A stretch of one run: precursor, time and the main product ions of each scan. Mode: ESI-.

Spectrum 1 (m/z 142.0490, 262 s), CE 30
m/z          rel. int.
=========================
142.0492     1.00
114.0540     0.08
99.0428      0.10
85.0040      0.04
69.8850      0.15
66.0422      0.04
57.0329      0.04

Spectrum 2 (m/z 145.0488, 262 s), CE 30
m/z          rel. int.
=========================
145.0487     0.74
127.0376     0.07
126.8589     0.07
102.0540     0.38
102.0331     0.50
101.9500     0.08
101.0590     1.00
99.0795      0.14
99.0431      0.07
87.9733      0.05
83.0483      0.87
81.0323      0.09
74.0233      0.07
71.0307      0.07

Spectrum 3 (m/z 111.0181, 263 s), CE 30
m/z          rel. int.
=========================
111.0180     1.00
83.0117      0.01
68.0238      0.01
68.0122      0.01
67.0282      0.01

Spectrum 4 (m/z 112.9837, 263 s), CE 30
m/z          rel. int.
=========================
112.9835     0.08
86.0228      0.02
85.0275      0.20
84.9885      0.02
72.0075      0.02
71.0121      0.04
69.0327      0.19
68.9939      1.00

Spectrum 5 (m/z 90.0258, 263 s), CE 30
m/z          rel. int.
=========================
90.0259      1.00
88.0100      0.01
72.0152      0.02
61.9946      0.08
60.9912      0.09

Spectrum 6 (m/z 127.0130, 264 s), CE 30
m/z          rel. int.
=========================
127.0129     1.00
84.0436      0.08
83.0485      0.04
82.0279      0.26
69.0201      0.16
69.0161      0.06
59.0121      0.04
55.9462      0.03

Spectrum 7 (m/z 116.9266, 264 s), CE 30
m/z          rel. int.
=========================
116.9266     1.00
100.9241     0.02
99.9239      0.15
99.0069      0.07
74.0309      0.02
74.0229      0.09
73.0277      0.72
72.0072      0.06
59.0121      0.04

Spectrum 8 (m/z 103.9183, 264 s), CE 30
m/z          rel. int.
=========================
103.9183     1.00
87.9233      0.05
75.0069      0.17
74.0229      0.03
72.9912      0.17
72.0071      0.02
59.0121      0.06

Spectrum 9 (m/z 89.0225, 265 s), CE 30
m/z          rel. int.
=========================
89.0225      1.00
87.0071      0.01
71.0119      0.03
60.9913      0.22
59.0120      0.01

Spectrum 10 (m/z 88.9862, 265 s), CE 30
m/z          rel. int.
=========================
88.9862      0.53
87.0070      0.03
71.0120      0.17
60.9913      1.00
59.0119      0.03

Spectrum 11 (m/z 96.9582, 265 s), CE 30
m/z          rel. int.
=========================
96.9582      0.34
78.9572      1.00

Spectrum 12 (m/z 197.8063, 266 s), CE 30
m/z          rel. int.
=========================
197.8063     1.00
162.8373     0.88
160.8403     0.33
141.9107     0.03
122.8921     0.02
103.9183     0.06

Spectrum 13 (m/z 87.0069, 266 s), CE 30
m/z          rel. int.
=========================
87.0069      1.00
59.0120      0.07
56.0852      0.01

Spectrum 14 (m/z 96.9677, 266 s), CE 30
m/z          rel. int.
=========================
96.9678      0.18
78.9572      1.00

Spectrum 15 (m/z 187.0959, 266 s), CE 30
m/z          rel. int.
=========================
187.0957     0.78
169.0849     0.06
159.8770     0.35
157.8612     0.14
141.8663     0.53
126.0989     0.07
125.8714     0.21
125.0952     1.00
122.8922     0.04
116.9266     0.04
115.9186     0.05
99.9238      0.10
97.0638      0.04
78.9571      0.04
61.9866      0.08
59.0119      0.05

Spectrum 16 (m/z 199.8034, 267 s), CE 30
m/z          rel. int.
=========================
199.8034     1.00
164.8344     0.55
162.8373     0.63
143.9078     0.01
124.8891     0.02
110.9681     0.04
110.0228     0.01
103.9183     0.03
88.9862      0.02

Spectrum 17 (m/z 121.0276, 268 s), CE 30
m/z          rel. int.
=========================
121.0276     1.00
108.0197     0.01
94.0279      0.18
93.0326      0.01
66.0331      0.01
61.9866      0.02

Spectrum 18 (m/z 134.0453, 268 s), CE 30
m/z          rel. int.
=========================
134.0453     1.00
107.0344     0.16
92.0235      0.20

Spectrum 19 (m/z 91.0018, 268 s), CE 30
m/z          rel. int.
=========================
62.9955      1.00
60.9912      0.35
51.0078      0.23

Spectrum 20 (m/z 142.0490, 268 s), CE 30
m/z          rel. int.
=========================
142.0490     1.00
99.0432      0.08
71.0121      0.04
69.8854      0.06
69.8820      0.10
55.9257      0.04

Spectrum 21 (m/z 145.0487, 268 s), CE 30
m/z          rel. int.
=========================
145.0483     0.65
128.0334     0.09
102.0618     0.07
102.0540     0.33
102.0331     0.60
101.9500     0.08
101.0589     1.00
99.8939      0.08
99.0797      0.29
83.0484      0.89
74.0227      0.12
71.0292      0.09
59.0122      0.07

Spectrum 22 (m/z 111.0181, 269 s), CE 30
m/z          rel. int.
=========================
111.0181     1.00
83.0120      0.01
78.9569      0.01
67.0283      0.01

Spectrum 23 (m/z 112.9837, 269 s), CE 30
m/z          rel. int.
=========================
112.9840     0.03
85.0276      0.19
69.0326      0.18
68.9939      1.00

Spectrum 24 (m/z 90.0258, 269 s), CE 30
m/z          rel. int.
=========================
90.0258      1.00
62.9957      0.02
61.9946      0.08
60.9912      0.09

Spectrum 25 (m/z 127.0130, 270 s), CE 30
m/z          rel. int.
=========================
127.0129     1.00
86.0229      0.06
85.0279      0.05
84.0433      0.11
83.0481      0.05
82.0279      0.23
69.0192      0.09
69.0154      0.09
59.0122      0.04

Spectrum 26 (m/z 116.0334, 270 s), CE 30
m/z          rel. int.
=========================
116.0334     0.10
99.9240      0.23
99.0069      0.09
98.0228      0.04
88.0383      0.04
74.0228      0.05
73.0277      1.00
72.0435      0.04
71.0482      0.03
59.0121      0.05

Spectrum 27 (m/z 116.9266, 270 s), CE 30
m/z          rel. int.
=========================
116.9266     1.00
99.9239      0.17
99.0069      0.07
74.0310      0.02
74.0230      0.08
73.0277      0.69
72.0073      0.05
71.0483      0.03
59.0122      0.04

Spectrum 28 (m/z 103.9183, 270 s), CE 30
m/z          rel. int.
=========================
103.9183     1.00
85.9017      0.01
75.0069      0.16
74.0230      0.04
72.9913      0.18
59.0122      0.09

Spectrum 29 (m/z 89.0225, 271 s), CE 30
m/z          rel. int.
=========================
89.0225      1.00
87.0069      0.01
71.0119      0.03
60.9913      0.23
56.0202      0.01

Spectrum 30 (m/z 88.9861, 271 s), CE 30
m/z          rel. int.
=========================
88.9861      0.52
87.0068      0.03
85.1044      0.03
85.0984      0.02
71.0119      0.05
60.9913      1.00
50.9856      0.02

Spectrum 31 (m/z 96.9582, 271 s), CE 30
m/z          rel. int.
=========================
96.9582      0.34
78.9572      1.00

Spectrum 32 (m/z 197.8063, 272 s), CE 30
m/z          rel. int.
=========================
197.8063     1.00
162.8373     0.81
160.8403     0.31
141.9107     0.03
122.8922     0.02
103.9183     0.06

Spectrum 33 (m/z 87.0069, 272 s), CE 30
m/z          rel. int.
=========================
87.0069      1.00
67.5040      0.12
67.5000      0.29
59.0119      0.04

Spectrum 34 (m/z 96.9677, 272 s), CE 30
m/z          rel. int.
=========================
96.9677      0.18
78.9571      1.00

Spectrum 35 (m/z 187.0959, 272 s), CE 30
m/z          rel. int.
=========================
187.0958     0.80
169.0853     0.04
159.8771     0.34
157.8612     0.18
141.8663     0.56
126.0988     0.08
125.8713     0.25
125.0953     1.00
123.9446     0.04
122.8920     0.02
116.9266     0.07
115.9188     0.07
99.9241      0.13
97.0639      0.07
87.9234      0.03
78.9570      0.05
61.9866      0.10
59.0119      0.05

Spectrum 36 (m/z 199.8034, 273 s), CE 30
m/z          rel. int.
=========================
199.8034     1.00
164.8344     0.56
162.8373     0.60
143.9075     0.02
139.1110     0.02
124.8892     0.01
110.9680     0.04
103.9183     0.04
88.9863      0.03

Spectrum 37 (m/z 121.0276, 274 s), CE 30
m/z          rel. int.
=========================
121.0276     1.00
108.0198     0.01
94.0280      0.17
93.0323      0.01
66.0330      0.01
61.9865      0.01

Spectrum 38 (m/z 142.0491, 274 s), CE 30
m/z          rel. int.
=========================
142.0490     1.00
115.0387     0.05
99.0429      0.23
96.0738      0.05
85.0274      0.05

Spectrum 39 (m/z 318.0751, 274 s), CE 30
m/z          rel. int.
=========================
318.0748     0.48
177.0322     0.29
174.0214     0.25
143.0444     0.30
128.0334     1.00
99.0543      0.06
74.0228      0.05

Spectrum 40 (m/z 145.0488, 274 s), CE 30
m/z          rel. int.
=========================
145.0485     0.62
115.9182     0.08
102.0617     0.06
102.0545     0.13
102.0329     0.38
101.0589     1.00
99.0796      0.25
83.0483      0.97
81.0328      0.07
74.0229      0.09
59.0148      0.05
59.0120      0.14
58.0279      0.06

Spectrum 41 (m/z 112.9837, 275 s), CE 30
m/z          rel. int.
=========================
112.9839     0.03
86.0228      0.03
85.0275      0.19
69.0327      0.22
68.9939      1.00

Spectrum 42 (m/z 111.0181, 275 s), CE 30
m/z          rel. int.
=========================
111.0181     1.00
83.0481      0.01
83.0118      0.01
70.0278      0.01
70.0122      0.01
68.0122      0.01
67.0283      0.01
67.0169      0.01

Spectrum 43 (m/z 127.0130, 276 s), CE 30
m/z          rel. int.
=========================
127.0130     1.00
85.0275      0.05
84.0435      0.08
83.0482      0.06
82.0280      0.26
69.0198      0.13
59.9647      0.03

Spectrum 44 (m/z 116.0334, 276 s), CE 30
m/z          rel. int.
=========================
116.0335     0.11
99.9239      0.21
99.0067      0.10
98.0227      0.04
88.0387      0.04
74.0230      0.05
73.0277      1.00
72.0435      0.03
71.0485      0.04
59.0121      0.06

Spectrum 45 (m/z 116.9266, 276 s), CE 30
m/z          rel. int.
=========================
116.9266     1.00
100.9241     0.01
99.9239      0.13
99.0069      0.06
74.0310      0.02
74.0229      0.07
73.0277      0.71
72.0074      0.04
71.0483      0.03
59.0119      0.03

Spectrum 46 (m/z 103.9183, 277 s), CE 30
m/z          rel. int.
=========================
103.9184     1.00
87.9233      0.03
75.0069      0.15
74.0228      0.05
72.9913      0.14
71.0313      0.01
71.0268      0.02
59.0120      0.05
50.0254      0.01

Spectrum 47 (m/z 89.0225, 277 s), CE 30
m/z          rel. int.
=========================
89.0225      1.00
87.0068      0.01
71.0120      0.03
62.9541      0.01
60.9913      0.30

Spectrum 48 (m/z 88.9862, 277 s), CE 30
m/z          rel. int.
=========================
88.9861      0.50
87.0070      0.05
71.0119      0.16
60.9913      1.00
59.0121      0.06

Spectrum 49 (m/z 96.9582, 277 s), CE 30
m/z          rel. int.
=========================
96.9582      0.34
78.9572      1.00

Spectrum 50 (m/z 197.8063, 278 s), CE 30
m/z          rel. int.
=========================
197.8064     1.00
162.8373     0.86
160.8403     0.34
141.9107     0.03
123.8999     0.02
122.8926     0.02
103.9183     0.07

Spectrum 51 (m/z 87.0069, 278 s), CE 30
m/z          rel. int.
=========================
87.0069      1.00
84.7784      0.02
69.3937      0.09
59.0121      0.04
58.4216      0.02

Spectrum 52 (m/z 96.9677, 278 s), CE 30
m/z          rel. int.
=========================
96.9678      0.17
78.9572      1.00

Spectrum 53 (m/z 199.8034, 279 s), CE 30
m/z          rel. int.
=========================
199.8034     1.00
164.8344     0.57
162.8373     0.65
143.9077     0.02
124.8893     0.01
110.9680     0.06
103.9184     0.04
88.9862      0.03

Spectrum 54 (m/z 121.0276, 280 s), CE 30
m/z          rel. int.
=========================
121.0276     1.00
108.0197     0.01
94.0279      0.19
66.0330      0.01
61.9866      0.01

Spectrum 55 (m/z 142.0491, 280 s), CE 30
m/z          rel. int.
=========================
142.0491     1.00
100.0384     0.06
99.0433      0.20
97.0638      0.06

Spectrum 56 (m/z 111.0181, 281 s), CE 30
m/z          rel. int.
=========================
111.0181     1.00
83.0120      0.01
78.0373      0.01
70.0279      0.01
68.0123      0.01
67.0283      0.01
67.0169      0.01
62.9289      0.01

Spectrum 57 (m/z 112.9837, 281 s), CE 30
m/z          rel. int.
=========================
112.9833     0.03
86.0227      0.02
85.0276      0.16
71.0118      0.04
70.0136      0.04
69.0327      0.26
68.9938      1.00
57.0327      0.03

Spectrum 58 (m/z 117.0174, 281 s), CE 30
m/z          rel. int.
=========================
117.0175     0.23
100.9238     0.02
99.9240      0.17
99.0069      0.10
74.0310      0.03
74.0229      0.12
73.0277      1.00
72.0073      0.07
71.0483      0.03
59.0121      0.05

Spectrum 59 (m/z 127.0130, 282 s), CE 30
m/z          rel. int.
=========================
127.0130     1.00
86.0228      0.04
84.0437      0.15
83.0483      0.07
82.0279      0.23

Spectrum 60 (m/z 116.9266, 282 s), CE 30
m/z          rel. int.
=========================
116.9266     1.00
99.9239      0.15
99.0069      0.08
74.0309      0.02
74.0229      0.08
73.0277      0.70
72.0073      0.05
71.0483      0.02
59.0119      0.03

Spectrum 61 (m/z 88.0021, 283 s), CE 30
m/z          rel. int.
=========================
71.0294      0.02
71.0119      0.09
60.9913      1.00
59.0120      0.04

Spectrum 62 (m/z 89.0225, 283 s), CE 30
m/z          rel. int.
=========================
89.0225      1.00
87.0070      0.03
71.0119      0.03
60.9913      0.32

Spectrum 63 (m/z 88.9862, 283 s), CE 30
m/z          rel. int.
=========================
88.9862      0.66
87.0070      0.05
83.1166      0.03
71.0119      0.13
60.9913      1.00
59.0118      0.03

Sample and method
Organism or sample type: Homo sapiens
Time: 72 h pyruvate deprivation
Treatment: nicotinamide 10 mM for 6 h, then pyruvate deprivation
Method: negative mode, HSS T3 reversed phase
Genotype: wild type (negative control shRNA)
Strain: RKO
Material: colorectal cancer cells
Project: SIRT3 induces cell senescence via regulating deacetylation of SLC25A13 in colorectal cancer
